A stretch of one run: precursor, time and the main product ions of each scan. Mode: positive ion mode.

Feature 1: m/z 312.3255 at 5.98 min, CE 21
mz	Height
61.042	1
62.970	1
113.076	1
256.984	1
312.326	100

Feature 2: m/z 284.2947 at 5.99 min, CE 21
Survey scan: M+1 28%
mz	Height
284.055	1
284.294	100

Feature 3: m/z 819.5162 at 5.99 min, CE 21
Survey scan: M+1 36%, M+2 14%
mz	Height
184.073	11
332.378	11
429.240	100
808.997	12

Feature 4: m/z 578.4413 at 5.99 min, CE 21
mz	Height
70.041	20
88.112	100
182.015	24
264.269	96
314.083	29
336.024	23
365.107	34
400.818	24

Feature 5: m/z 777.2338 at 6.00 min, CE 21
mz	Height
83.100	3
184.073	100
191.870	3
355.070	13
356.071	6
371.103	3
372.103	4
430.087	5
461.101	3
526.247	3
742.197	7
758.562	5
777.231	15

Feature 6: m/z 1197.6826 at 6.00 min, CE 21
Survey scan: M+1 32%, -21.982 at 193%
mz	Height
132.987	1
336.067	27
704.541	1
744.537	1
884.606	16
885.610	1
1179.672	11
1180.672	2
1197.683	100

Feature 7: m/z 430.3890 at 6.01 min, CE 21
mz	Height
60.081	100
64.977	11
68.044	7
87.011	8
129.892	7
133.154	7
136.850	7
153.097	7
158.964	58
214.941	7
266.226	7
288.985	8
323.087	8
430.388	41

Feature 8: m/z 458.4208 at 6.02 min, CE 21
mz	Height
82.066	19
88.112	100
152.946	20
442.756	20

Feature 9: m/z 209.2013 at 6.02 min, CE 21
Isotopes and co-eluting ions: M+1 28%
mz	Height
149.023	27
167.034	4
209.201	100

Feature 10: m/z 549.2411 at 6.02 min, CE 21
mz	Height
60.081	34
96.065	10
132.859	12
135.061	10
347.982	10
413.267	54
433.251	13
493.174	36
549.238	100

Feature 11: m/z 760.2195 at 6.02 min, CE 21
mz	Height
149.045	5
167.055	3
184.073	100
221.084	4
299.062	9
300.062	7
301.059	4
356.985	3
359.030	3
361.027	5
431.086	5
760.221	64

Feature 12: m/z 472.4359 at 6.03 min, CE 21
mz	Height
80.948	12
82.945	13
102.128	100
103.088	10
107.114	8
167.977	8
195.828	9
215.050	10
250.756	8
412.008	10
413.266	13
414.272	13
449.917	9

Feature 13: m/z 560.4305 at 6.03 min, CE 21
mz	Height
93.131	24
111.926	30
158.964	68
170.154	100
240.208	25
266.912	27
296.203	26
310.152	24
323.769	28
528.238	30

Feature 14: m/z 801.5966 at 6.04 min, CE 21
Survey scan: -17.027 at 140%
mz	Height
95.087	19
122.135	20
140.038	21
184.073	98
202.066	33
334.384	19
378.300	21
413.268	33
702.281	22
801.585	100

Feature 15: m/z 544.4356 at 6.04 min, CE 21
mz	Height
59.976	87
84.051	82
117.862	86
164.039	77
207.914	77
414.270	100

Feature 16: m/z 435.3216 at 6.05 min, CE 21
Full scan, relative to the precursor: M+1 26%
mz	Height
50.771	31
51.689	34
66.771	28
71.376	30
99.601	35
99.981	29
121.551	33
138.729	31
189.843	34
435.325	100

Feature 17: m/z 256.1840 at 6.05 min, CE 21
mz	Height
88.076	1
194.009	6
203.086	1
256.184	100

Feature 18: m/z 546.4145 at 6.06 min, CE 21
mz	Height
156.138	100
301.010	25
363.723	23
391.911	23
520.079	27
525.927	22

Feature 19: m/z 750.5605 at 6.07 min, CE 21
mz	Height
87.124	4
88.112	46
110.017	3
184.073	65
203.086	23
278.920	3
413.266	53
440.839	4
443.815	3
553.912	4
750.563	100

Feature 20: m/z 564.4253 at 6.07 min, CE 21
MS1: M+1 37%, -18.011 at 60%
mz	Height
74.097	100
77.080	74
102.128	77
140.033	66
426.995	76
431.412	75

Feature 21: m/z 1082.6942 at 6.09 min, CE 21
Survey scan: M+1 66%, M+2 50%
mz	Height
203.085	6
219.174	5
415.176	3
471.237	3
527.301	3
563.227	36
564.230	3
619.290	25
675.353	29
676.353	2
711.280	2
729.291	13
731.415	36
785.352	7
787.479	16
841.418	3
843.539	5
1082.693	100

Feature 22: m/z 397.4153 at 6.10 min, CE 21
mz	Height
57.070	100
63.032	90
127.112	97
137.948	85
138.930	78
384.346	82

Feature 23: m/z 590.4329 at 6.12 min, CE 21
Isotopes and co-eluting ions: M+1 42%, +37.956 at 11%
mz	Height
102.128	100
590.431	19

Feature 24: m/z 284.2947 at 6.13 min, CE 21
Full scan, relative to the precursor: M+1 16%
mz	Height
284.294	100

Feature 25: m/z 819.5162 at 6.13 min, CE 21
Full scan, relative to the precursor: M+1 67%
mz	Height
148.087	28
184.073	41
282.242	33
413.268	34
429.239	52
449.981	28
478.991	25
819.513	100

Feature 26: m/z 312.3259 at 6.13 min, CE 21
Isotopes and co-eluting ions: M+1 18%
mz	Height
53.000	1
68.091	1
109.039	1
114.903	1
212.940	1
239.149	1
312.326	100

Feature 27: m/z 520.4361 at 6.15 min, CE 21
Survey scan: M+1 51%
mz	Height
62.032	8
102.128	100
166.058	9
448.998	8

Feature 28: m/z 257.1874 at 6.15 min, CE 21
mz	Height
53.063	2
114.964	2
152.181	2
158.853	2
195.012	4
257.188	100

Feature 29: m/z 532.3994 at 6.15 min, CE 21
mz	Height
142.123	100
154.051	24
300.703	23
362.840	27
466.508	24
492.356	26
518.448	25

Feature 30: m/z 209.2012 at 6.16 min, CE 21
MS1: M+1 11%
mz	Height
149.023	11
167.034	2
209.201	100

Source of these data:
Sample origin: Homo sapiens; human cytomegalovirus
Acquired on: Thermo Orbitrap Exploris 240
Study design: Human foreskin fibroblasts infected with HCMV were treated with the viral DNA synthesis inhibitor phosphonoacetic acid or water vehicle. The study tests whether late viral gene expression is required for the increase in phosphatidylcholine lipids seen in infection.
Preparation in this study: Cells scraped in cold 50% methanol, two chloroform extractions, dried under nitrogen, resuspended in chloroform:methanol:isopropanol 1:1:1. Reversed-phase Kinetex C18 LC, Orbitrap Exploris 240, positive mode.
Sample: method: positive mode, reversed phase C18; treatment: HCMV infection with vehicle (water); strain: primary human foreskin fibroblasts (HFF); time: 72 hours post infection; material: cultured primary fibroblast cells
Data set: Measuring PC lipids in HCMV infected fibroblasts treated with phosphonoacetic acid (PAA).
